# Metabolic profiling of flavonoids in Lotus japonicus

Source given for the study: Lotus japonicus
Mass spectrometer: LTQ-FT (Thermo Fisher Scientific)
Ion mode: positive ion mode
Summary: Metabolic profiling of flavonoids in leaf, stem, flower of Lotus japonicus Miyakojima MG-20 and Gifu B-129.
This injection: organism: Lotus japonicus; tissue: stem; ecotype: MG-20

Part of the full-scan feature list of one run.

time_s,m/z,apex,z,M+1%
1728,1103.7011,5.7e4,-,-
1729,779.1774,6.6e4,-,-
1729,420.1799,3.6e4,-,-
1729,500.6090,4.7e4,-,-
1729,638.1496,2.9e4,2,63
1729,743.1664,2.4e4,1,49
1729,378.6059,1.7e4,-,-
1729,1051.2018,1.4e4,-,-
1730,378.0350,7.8e4,-,-
1730,757.1996,3.9e4,-,-
1730,380.0321,2.8e4,-,-
1730,1164.5647,1.6e4,-,-
1730,282.0970,1.6e4,-,-
1731,1134.8031,5.7e4,-,-
1731,543.0469,7.1e4,1,16
1731,505.0919,2.4e4,-,-
1731,550.8483,2.4e4,-,-
1731,433.1130,1.8e4,-,-
1731,687.0945,1.4e4,-,-
1732,1163.6152,2.8e4,-,-
1732,304.0791,2.5e4,-,-
1732,304.6406,2.0e4,-,-
1732,620.6407,1.4e4,-,-
1732,279.0263,1.4e4,-,-
1733,376.0378,7.0e4,-,-
1734,344.0089,1.7e4,-,-
1734,516.2650,1.7e4,-,-
1735,461.1621,4.0e4,-,-
1735,279.0269,3.0e4,-,-
1735,1164.6141,2.6e4,-,-
1735,816.9523,2.1e4,-,-
1735,249.2056,3.6e4,-,-
1736,536.0565,2.4e4,-,-
1736,376.0380,7.4e4,-,-
1737,456.2074,6.8e4,1,21
1737,478.1918,1.6e4,-,-
1737,377.0405,5.1e4,-,-
1737,1134.3040,2.6e4,-,-
1738,271.1877,1.5e4,-,-
1739,374.1433,1.5e4,-,-
1740,409.1832,8.2e4,1,19
1740,1061.1927,1.6e4,1,67
1740,691.1747,1.5e4,-,-
1740,425.1570,1.3e4,-,-
1741,266.2325,3.4e4,-,-
1741,389.6007,3.0e4,2,40
1741,689.1779,1.8e4,-,-
1741,711.2151,1.5e4,-,-
1742,595.1656,6.3e4,-,-
1742,1134.6822,2.2e4,-,-
1742,1063.1923,1.5e4,-,-
1742,776.1916,5.5e4,2,67
1742,379.1077,4.1e4,2,36
1742,249.2059,3.7e4,1,18
1742,1059.1950,3.5e4,1,44
1742,812.9903,2.4e4,1,34
1742,969.2893,2.1e4,2,87
1742,1051.2006,2.0e4,-,-
1742,389.5971,1.7e4,2,67
1742,796.1777,1.6e4,-,-
1743,665.2106,1.6e4,-,-
1743,433.1128,6.4e4,1,31
1743,252.4085,6.0e4,3,39
1743,252.4053,5.1e4,3,46
1743,814.9874,4.9e4,-,-
1743,252.4068,4.8e4,3,49
1743,596.1690,2.0e4,-,-
1743,1365.4917,1.8e4,1,62
1743,1154.2972,1.6e4,2,113
1743,855.1088,1.6e4,-,-
1744,374.1445,5.9e4,1,22
1744,795.1741,3.2e4,-,-
1744,1008.6064,2.0e4,-,-
1744,810.3929,1.3e4,-,-
1745,379.0410,6.2e4,-,-
1746,1134.8072,1.6e4,-,-
1746,857.1053,1.5e4,-,-
1748,1134.4256,2.7e4,-,-
1748,1134.5561,1.9e4,-,-
1749,1296.3427,2.5e4,-,-
1750,378.0349,5.5e4,-,-
1750,271.1878,2.2e4,-,-
1750,609.2686,1.6e4,-,-
1751,249.2058,3.4e4,-,-
1751,405.2028,2.0e4,-,-
1752,469.1679,1.5e4,-,-
1752,1139.6128,2.8e4,1,48
1752,420.1796,1.5e4,-,-
1752,277.1385,1.4e4,-,-
1753,266.2324,3.8e4,-,-
1754,544.2976,2.3e4,-,-
1754,556.2385,2.3e4,-,-
1754,480.9815,2.1e4,-,-
1755,249.2058,3.6e4,-,-
1757,266.2324,3.2e4,-,-
1757,886.2601,3.6e4,1,43
1757,1134.5566,1.7e4,-,-
1759,908.2431,6.1e4,1,46
1759,743.2022,1.4e4,-,-
1760,376.0377,5.6e4,-,-
